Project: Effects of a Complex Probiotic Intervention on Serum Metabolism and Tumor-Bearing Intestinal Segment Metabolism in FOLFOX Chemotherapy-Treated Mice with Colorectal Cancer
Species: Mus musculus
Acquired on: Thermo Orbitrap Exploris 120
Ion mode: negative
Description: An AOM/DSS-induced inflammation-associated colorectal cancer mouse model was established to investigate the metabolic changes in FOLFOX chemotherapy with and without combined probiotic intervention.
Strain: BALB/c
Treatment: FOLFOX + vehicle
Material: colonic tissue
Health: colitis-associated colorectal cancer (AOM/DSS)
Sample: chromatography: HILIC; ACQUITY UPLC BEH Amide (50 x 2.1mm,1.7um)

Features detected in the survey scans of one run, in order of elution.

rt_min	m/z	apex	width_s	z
5.19	254.883	1.9e5	13	-
5.19	392.833	1.1e5	17	-
5.19	259.923	1.0e5	17	-
5.19	428.835	9.5e4	11	-
5.19	332.860	9.5e4	13	-
5.19	408.972	9.2e4	23	-
5.20	247.989	3.0e5	29	-
5.20	173.965	2.0e5	35	-
5.20	260.909	1.4e5	28	-
5.20	380.933	1.2e5	24	-
5.20	197.920	1.1e5	46	-
5.20	522.881	8.7e4	10	-
5.20	326.187	8.1e4	22	-
5.20	317.879	7.7e4	34	-
5.20	348.934	7.0e4	24	-
5.20	480.828	6.6e4	22	-
5.20	360.868	6.4e4	21	-
5.22	166.983	5.7e5	36	-
5.22	260.975	1.8e5	60	-
5.22	499.148	1.5e5	21	-
5.22	485.132	9.5e4	21	-
5.22	364.960	7.5e4	26	-
5.23	232.924	3.4e5	21	-
5.23	396.908	8.6e4	29	-
5.23	292.891	8.2e4	19	-
5.24	196.994	1.9e5	27	-
5.24	173.957	1.5e5	21	-
5.24	155.946	9.3e4	23	-
5.24	227.101	8.5e4	14	-
5.24	233.923	6.2e4	19	-
5.25	174.954	8.7e4	25	-
5.25	256.960	6.5e4	22	-
5.27	154.947	8.5e5	22	-
5.27	314.928	2.0e5	27	-
5.27	338.896	7.9e4	19	-
5.27	252.883	6.6e4	29	-
5.28	336.898	3.7e5	27	-
5.28	236.952	3.1e5	29	-
5.28	232.978	2.2e5	22	-
5.28	147.946	9.4e4	30	-
5.28	310.901	7.4e4	19	-
5.28	156.944	6.5e4	26	-
5.29	208.934	1.2e5	21	-
5.31	258.081	7.9e4	18	-
5.32	313.930	7.0e5	19	-
5.32	223.019	1.7e5	27	-
5.32	237.950	1.6e5	22	-
5.32	278.000	1.5e5	22	-
5.32	283.028	1.5e5	40	1
5.32	337.897	7.9e4	26	-
5.32	391.907	7.6e4	16	-
5.33	315.926	9.4e4	20	-
5.35	434.874	9.2e4	23	-
5.36	258.921	1.8e5	34	-
5.36	305.022	1.3e5	22	-
5.36	299.005	1.2e5	39	-
5.36	381.006	7.8e4	27	-
5.37	360.932	9.5e4	33	-
5.39	500.903	7.5e4	23	-
5.39	263.012	6.3e4	26	-
5.40	365.030	6.5e4	32	-
5.41	300.967	1.1e5	32	-
5.41	335.901	1.0e5	25	-
5.44	278.928	1.5e5	34	-
5.44	344.957	1.1e5	26	-
5.44	114.936	1.0e5	21	-
5.44	345.014	6.4e4	24	-
5.45	356.897	1.1e5	38	-
5.47	276.931	5.9e5	36	-
5.47	516.877	8.6e4	27	-
5.48	380.903	8.1e4	34	-
5.48	538.860	6.7e4	26	1
5.49	275.934	1.6e5	34	-
5.49	277.930	1.0e5	37	-
5.56	363.963	6.5e4	27	-
5.56	519.851	6.3e4	28	-
5.63	503.878	6.4e4	29	-
5.75	112.955	6.4e4	14	-
5.80	146.959	7.0e4	7	-
5.91	112.004	2.0e5	11	-
